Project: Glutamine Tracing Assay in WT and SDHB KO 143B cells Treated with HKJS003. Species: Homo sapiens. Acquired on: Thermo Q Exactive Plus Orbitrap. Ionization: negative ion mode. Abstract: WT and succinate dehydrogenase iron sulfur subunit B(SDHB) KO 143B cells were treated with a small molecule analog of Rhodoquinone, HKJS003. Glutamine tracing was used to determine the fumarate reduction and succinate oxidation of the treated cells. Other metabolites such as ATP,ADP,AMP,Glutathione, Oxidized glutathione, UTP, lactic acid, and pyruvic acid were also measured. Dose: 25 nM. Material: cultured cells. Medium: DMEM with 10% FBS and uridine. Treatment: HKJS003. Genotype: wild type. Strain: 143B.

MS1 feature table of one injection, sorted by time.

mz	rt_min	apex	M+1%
174.078	3.14	6.6e4	-
116.079	3.14	5.7e4	-
188.057	3.14	5.5e4	-
178.050	3.17	2.6e5	-
192.061	3.19	1.3e5	-
172.040	3.19	7.2e4	-
169.086	3.19	6.3e4	-
79.956	3.19	5.5e4	-
236.096	3.22	1.6e5	-
219.175	3.22	5.1e4	-
76.003	3.24	1.1e5	-
241.083	3.29	1.8e5	9
133.065	3.29	7.5e4	-
98.060	3.29	5.5e4	-
335.052	3.29	1.3e5	-
176.020	3.31	1.4e5	-
158.081	3.31	5.5e4	-
352.041	3.34	6.4e4	-
136.942	3.34	5.0e4	-
176.038	3.39	2.9e5	-
117.020	3.41	1.0e5	-
200.173	3.41	6.2e4	-
94.992	3.41	5.0e4	-
238.109	3.44	1.2e5	-
376.134	3.44	7.0e4	-
182.047	3.46	5.6e4	-
110.975	3.56	6.6e4	-
454.112	3.58	3.3e5	23
117.019	3.61	2.4e5	-
146.046	3.61	9.8e4	-
139.975	3.61	6.9e4	-
271.095	3.61	6.8e4	-
134.054	3.61	6.5e4	-
151.070	3.61	6.4e4	-
238.085	3.61	6.4e4	-
123.067	3.61	6.3e4	-
168.041	3.61	6.2e4	-
804.578	3.61	5.3e4	-
221.068	3.61	5.1e4	-
281.116	3.61	5.1e4	-
139.075	3.63	9.0e4	-
94.040	3.63	7.9e4	-
106.048	3.63	6.5e4	-
219.089	3.63	6.4e4	-
226.552	3.65	1.2e5	27
88.003	3.65	6.2e4	-
183.138	3.68	6.0e4	-
99.008	3.68	5.9e4	-
93.045	3.70	9.1e4	-
169.123	3.70	8.1e4	-
187.073	3.70	7.8e4	-
119.035	3.70	7.7e4	-
106.043	3.70	7.4e4	-
159.102	3.70	6.5e4	-
149.071	3.70	6.3e4	-
215.068	3.70	6.3e4	-
148.070	3.70	6.2e4	-
103.034	3.70	5.9e4	-
122.054	3.70	5.8e4	-
92.013	3.70	5.5e4	-
139.062	3.70	5.5e4	-
192.077	3.70	5.3e4	-
97.028	3.70	5.3e4	-
131.083	3.70	5.1e4	-
255.100	3.71	1.4e5	-
111.044	3.73	7.1e4	-
226.085	3.73	5.4e4	-
245.116	3.73	5.0e4	-
206.047	3.78	5.0e4	-
191.082	3.80	2.2e5	-
164.071	3.80	5.9e4	-
127.039	3.80	5.0e4	-
200.173	3.82	6.1e4	-
150.055	3.85	2.2e5	-
113.060	3.87	7.6e4	-
211.134	3.87	6.4e4	-
110.975	3.87	5.6e4	-
137.966	3.87	5.3e4	-
137.986	3.87	4.9e4	-
71.013	3.90	8.6e4	-
149.082	3.92	1.1e5	-
135.038	3.92	9.7e4	-
106.048	3.92	9.1e4	-
169.069	3.92	8.8e4	-
180.041	3.92	7.8e4	-
125.071	3.92	7.0e4	-
254.105	3.92	5.4e4	-
194.057	3.92	5.4e4	-
94.003	3.94	3.0e5	-
117.020	3.94	2.4e5	-
98.035	3.94	2.0e5	-
100.998	3.94	1.6e5	-
176.046	3.94	1.5e5	-
104.024	3.94	1.5e5	-
137.046	3.94	1.3e5	-
106.036	3.94	1.2e5	-
84.019	3.94	1.0e5	-
170.047	3.94	1.0e5	-
124.014	3.94	1.0e5	-
218.068	3.94	1.0e5	-
73.016	3.94	9.4e4	-
72.992	3.94	9.2e4	-
187.073	3.94	8.8e4	-
212.057	3.94	8.7e4	-
119.035	3.94	8.3e4	-
137.071	3.94	8.2e4	-
178.903	3.94	8.2e4	-
189.041	3.94	7.9e4	-
154.061	3.94	7.8e4	-
119.048	3.94	7.6e4	-
112.003	3.94	7.6e4	-
112.998	3.94	7.4e4	-
160.070	3.94	7.4e4	-
92.013	3.94	7.3e4	-
187.081	3.94	6.8e4	-
178.073	3.94	6.1e4	-
151.070	3.94	5.5e4	-
186.041	3.94	5.2e4	-
239.105	3.97	1.6e5	-
166.050	3.97	1.2e5	-
103.998	3.97	8.3e4	-
214.109	3.97	7.1e4	-
139.062	3.97	6.7e4	-
176.093	3.97	6.6e4	-
143.915	3.97	5.5e4	-
183.138	3.97	5.4e4	-
268.096	3.97	5.3e4	-
228.932	3.99	7.7e4	-
180.033	3.99	6.0e4	-
252.088	4.02	1.7e5	-
133.065	4.02	7.1e4	-
145.086	4.02	7.0e4	-
164.065	4.02	5.8e4	-
192.033	4.04	1.5e5	-
197.058	4.04	7.2e4	-
242.069	4.04	5.6e4	-
131.060	4.04	5.2e4	-
164.071	4.07	6.8e4	-
136.039	4.07	5.8e4	-
137.986	4.07	5.6e4	-
154.947	4.09	5.9e4	-
332.174	4.11	9.9e4	-
151.012	4.11	5.5e4	-
113.023	4.14	7.8e4	-
88.003	4.14	7.7e4	-
159.102	4.14	7.2e4	-
206.046	4.14	6.0e4	-
289.102	4.14	5.1e4	-
117.020	4.16	2.8e5	-
155.036	4.16	1.8e5	-
255.100	4.16	1.7e5	-
116.034	4.16	1.3e5	-
94.040	4.16	1.2e5	-
97.003	4.16	1.2e5	-
123.030	4.16	1.1e5	-
144.019	4.16	1.0e5	-
106.036	4.16	9.5e4	-
119.043	4.16	9.0e4	-
112.003	4.16	8.4e4	-
240.089	4.16	8.2e4	-
121.003	4.16	7.9e4	-
125.071	4.16	7.9e4	-
136.014	4.16	7.8e4	-
123.067	4.16	7.4e4	-
164.065	4.16	7.4e4	-
132.029	4.16	7.2e4	-
199.098	4.16	7.2e4	-
103.034	4.16	6.8e4	-
215.068	4.16	6.7e4	-
200.173	4.16	6.7e4	-
85.003	4.16	6.5e4	-
148.070	4.16	6.2e4	-
170.072	4.16	6.1e4	-
162.022	4.16	6.1e4	-
137.054	4.16	6.0e4	-
186.157	4.16	5.8e4	-
127.039	4.16	5.8e4	-
83.032	4.16	5.7e4	-
168.077	4.16	5.6e4	-
241.121	4.16	5.2e4	-
137.071	4.19	8.0e4	-
213.149	4.19	6.9e4	-
151.039	4.19	6.2e4	-
168.049	4.19	5.3e4	-
153.066	4.19	5.1e4	-
99.008	4.19	5.1e4	-
180.033	4.19	5.0e4	-
153.091	4.21	6.4e4	-
111.044	4.21	5.5e4	-
162.959	4.24	1.1e5	-
173.118	4.24	5.5e4	-
154.946	4.26	6.1e4	-
124.039	4.26	6.1e4	-
183.138	4.26	6.0e4	-
106.048	4.31	8.7e4	-
180.989	4.31	7.8e4	-
211.134	4.33	6.0e4	-
139.062	4.33	5.3e4	-
241.084	4.36	1.5e5	-
106.043	4.36	1.2e5	-
